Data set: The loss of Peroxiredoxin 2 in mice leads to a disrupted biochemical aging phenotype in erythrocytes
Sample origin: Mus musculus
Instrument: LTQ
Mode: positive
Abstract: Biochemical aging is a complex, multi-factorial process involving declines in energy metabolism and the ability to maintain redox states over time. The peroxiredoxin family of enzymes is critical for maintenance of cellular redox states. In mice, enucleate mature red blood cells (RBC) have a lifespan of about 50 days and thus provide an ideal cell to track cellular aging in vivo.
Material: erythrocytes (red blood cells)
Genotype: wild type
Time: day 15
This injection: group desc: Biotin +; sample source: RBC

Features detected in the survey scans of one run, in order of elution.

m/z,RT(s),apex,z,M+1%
474.0,152,2.8e4,-,-
127.2,152,1.6e4,-,-
806.0,152,9.7e3,-,-
155.1,153,1.9e4,-,-
134.2,153,1.7e4,-,-
104.2,153,1.4e4,-,-
161.0,154,1.9e4,-,-
228.1,154,2.7e4,-,-
215.1,154,1.5e4,-,-
409.3,154,1.2e4,-,-
274.1,154,9.3e3,-,-
198.0,154,6.7e4,-,-
227.2,154,5.2e4,-,-
199.0,154,5.1e4,-,-
284.1,154,2.9e4,-,-
214.0,154,2.0e4,-,-
258.0,154,2.0e4,-,-
233.2,154,1.7e4,-,-
274.9,154,1.2e4,-,-
250.2,154,9.3e3,-,-
283.4,154,9.1e3,-,-
219.1,155,2.7e4,-,-
179.1,155,2.6e4,-,-
409.7,155,1.6e4,-,-
189.1,155,1.2e4,-,-
411.7,155,3.3e4,-,-
397.1,155,2.1e4,1,23
221.1,155,1.4e4,-,-
236.1,155,9.5e3,-,-
261.2,156,4.5e4,1,23
192.1,156,4.5e4,-,-
359.0,156,4.2e4,-,-
359.9,156,2.2e4,1,25
584.9,156,1.7e4,-,-
372.1,156,1.2e4,-,-
585.8,156,1.1e4,-,-
584.0,156,8.3e3,-,-
190.1,156,2.7e4,-,-
300.0,156,2.7e4,-,-
229.0,156,2.1e4,-,-
